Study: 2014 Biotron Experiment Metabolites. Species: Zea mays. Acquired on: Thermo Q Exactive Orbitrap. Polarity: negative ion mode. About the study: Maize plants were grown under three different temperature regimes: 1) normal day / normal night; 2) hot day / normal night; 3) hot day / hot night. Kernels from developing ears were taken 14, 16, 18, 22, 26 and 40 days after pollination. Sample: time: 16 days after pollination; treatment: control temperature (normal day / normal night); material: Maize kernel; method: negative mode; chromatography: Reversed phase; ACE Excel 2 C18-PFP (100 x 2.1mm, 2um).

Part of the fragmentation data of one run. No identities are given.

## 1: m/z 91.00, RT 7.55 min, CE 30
68.0012=100 / 70.6450=99

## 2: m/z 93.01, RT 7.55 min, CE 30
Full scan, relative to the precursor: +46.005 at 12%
59.8396=100

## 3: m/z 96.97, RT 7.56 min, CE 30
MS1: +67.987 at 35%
78.9585=100 / 96.9694=19

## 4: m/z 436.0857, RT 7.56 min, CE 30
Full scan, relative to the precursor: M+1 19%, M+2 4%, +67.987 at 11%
206.0455=100 / 228.0276=74 / 368.0995=20 / 162.0562=11 / 207.0492=6 / 229.0303=5 /
160.0401=3 / 369.1010=2

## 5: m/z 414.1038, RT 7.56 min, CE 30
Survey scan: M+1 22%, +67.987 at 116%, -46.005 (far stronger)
206.0454=100 / 188.0357=21 / 162.0558=12 / 248.0551=8 / 207.0495=5 / 160.0404=4

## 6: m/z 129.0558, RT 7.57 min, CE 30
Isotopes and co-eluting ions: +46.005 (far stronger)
84.9844=100 / 129.0562=40 / 85.0291=37 / 61.9878=13 / 116.9470=12

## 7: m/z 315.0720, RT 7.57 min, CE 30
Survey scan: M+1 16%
109.0293=100 / 153.0195=100 / 315.0717=12 / 71.0132=4 / 154.0226=3 / 110.0327=3 /
101.0240=2

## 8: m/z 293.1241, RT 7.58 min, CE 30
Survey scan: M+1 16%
131.0713=100 / 293.1249=97 / 101.0240=22 / 59.0131=20 / 89.0243=18 / 119.0347=15 /
71.0132=14 / 113.0245=11 / 113.0605=4 / 85.0653=4 / 127.0768=3 / 132.0758=2 /
129.1113=2 / 143.0345=2

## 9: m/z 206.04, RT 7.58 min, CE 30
162.0561=100 / 161.0453=42 / 158.9512=12 / 73.0288=10 / 188.0352=6 / 59.0128=6 /
160.0410=6 / 162.9827=4 / 163.0598=4 / 101.0241=3 / 155.1635=2

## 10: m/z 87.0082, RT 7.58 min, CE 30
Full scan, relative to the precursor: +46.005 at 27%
87.0084=100 / 74.2205=5 / 59.0128=4 / 53.6590=4

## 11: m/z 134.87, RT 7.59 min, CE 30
92.0248=100 / 85.1167=74

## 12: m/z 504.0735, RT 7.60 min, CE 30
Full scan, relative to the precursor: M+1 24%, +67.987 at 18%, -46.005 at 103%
228.0277=100 / 296.0150=46 / 229.0302=7 / 268.0211=5 / 206.0459=5 / 412.0614=3 /
297.0190=2

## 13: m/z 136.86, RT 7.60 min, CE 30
136.8628=100 / 93.0341=7 / 63.0052=5 / 92.9194=4

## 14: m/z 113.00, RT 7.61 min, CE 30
68.9950=100 / 112.9991=4

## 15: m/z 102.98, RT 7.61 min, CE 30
59.0130=100 / 59.9130=21 / 57.0340=20

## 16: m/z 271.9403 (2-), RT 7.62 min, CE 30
111.0195=100 / 78.9585=84 / 352.8960=10 / 230.4007=9 / 174.3512=9 / 539.6495=9 /
213.5690=8 / 55.9766=8 / 102.6245=8 / 57.5846=8 / 120.2280=8

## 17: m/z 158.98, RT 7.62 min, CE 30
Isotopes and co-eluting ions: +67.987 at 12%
130.9834=100 / 102.9885=33 / 131.9848=9 / 158.9787=4 / 65.9164=2

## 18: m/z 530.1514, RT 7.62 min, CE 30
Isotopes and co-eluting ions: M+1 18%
206.0454=100 / 162.0563=17 / 207.0490=8 / 188.0358=6 / 530.1511=6 / 160.0404=4 /
248.0565=4 / 160.9408=3

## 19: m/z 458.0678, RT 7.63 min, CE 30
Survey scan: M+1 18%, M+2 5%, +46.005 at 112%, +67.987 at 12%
228.0277=100 / 88.9875=27 / 296.0151=19 / 206.0455=6 / 229.0301=6 / 268.0206=6 /
412.0624=4 / 60.9922=3 / 392.0549=2

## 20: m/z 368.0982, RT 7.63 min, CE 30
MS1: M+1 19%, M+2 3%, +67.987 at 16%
206.0455=100 / 162.0562=30 / 160.0402=6 / 207.0492=6 / 368.0998=3 / 188.0358=2

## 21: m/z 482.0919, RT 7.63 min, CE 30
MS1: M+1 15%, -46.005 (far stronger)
112.9857=100 / 206.0454=32 / 68.9950=27 / 274.0205=12 / 158.9254=10 / 390.0700=8 /
368.1000=4 / 162.0564=3

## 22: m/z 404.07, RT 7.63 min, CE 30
206.0456=100 / 368.0999=11 / 162.0563=11 / 188.0357=7 / 207.0496=5 / 78.9585=4 /
160.0401=4 / 248.0566=3 / 134.0473=2

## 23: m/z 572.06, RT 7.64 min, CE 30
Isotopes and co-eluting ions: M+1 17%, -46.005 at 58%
296.0160=100 / 228.0273=86 / 317.9966=22 / 412.0617=17 / 206.0455=8 / 458.0630=8 /
268.0206=8 / 297.0196=7 / 229.0318=6 / 310.0320=5 / 322.0313=3 / 368.1024=3 /
364.0416=2 / 390.0805=2

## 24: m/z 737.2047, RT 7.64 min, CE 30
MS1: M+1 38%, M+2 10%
206.0455=100 / 368.0993=35 / 162.0562=7 / 207.0491=7 / 369.1008=4

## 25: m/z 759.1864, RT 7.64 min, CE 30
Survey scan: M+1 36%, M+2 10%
206.0455=100 / 228.0276=46 / 368.0993=45 / 162.0561=8 / 207.0492=5 / 369.1005=4 /
160.0399=2 / 229.0302=2

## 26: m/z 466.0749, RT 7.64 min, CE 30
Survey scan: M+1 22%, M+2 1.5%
206.0456=100 / 96.9597=30 / 368.0995=27 / 162.0562=9 / 207.0490=6 / 369.1030=2

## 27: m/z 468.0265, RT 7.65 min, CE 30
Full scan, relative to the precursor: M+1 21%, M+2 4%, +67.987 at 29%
422.0196=100 / 207.0491=38 / 206.0451=33 / 277.9757=30 / 440.0287=20 / 378.0286=19 /
96.9596=18 / 319.9864=16 / 261.9803=15 / 369.1006=13 / 423.0186=11 / 331.9859=10 /
287.9964=9 / 98.9554=5

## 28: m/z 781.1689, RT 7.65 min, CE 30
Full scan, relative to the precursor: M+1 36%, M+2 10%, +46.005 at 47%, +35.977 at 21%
457.0618=100 / 228.0275=77 / 206.0455=56 / 458.0665=17 / 412.0627=15 / 368.0997=10 /
619.1200=6 / 162.0553=4 / 207.0494=3 / 574.0649=3 / 392.0573=3 / 268.0210=3 /
229.0318=2

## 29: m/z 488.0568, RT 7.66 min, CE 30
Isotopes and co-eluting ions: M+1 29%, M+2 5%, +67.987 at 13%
206.0454=100 / 368.0992=29 / 279.9697=13 / 162.0560=10 / 96.9595=10 / 207.0497=6

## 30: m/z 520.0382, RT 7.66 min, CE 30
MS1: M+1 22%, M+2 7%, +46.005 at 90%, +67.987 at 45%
311.9810=100 / 406.0467=97 / 289.9990=82 / 228.0271=42 / 428.0315=31 / 304.0137=26 /
474.0315=17 / 206.0460=16 / 262.0039=15 / 329.9925=8 / 112.9857=7 / 407.0498=7 /
337.9936=6 / 243.9994=6
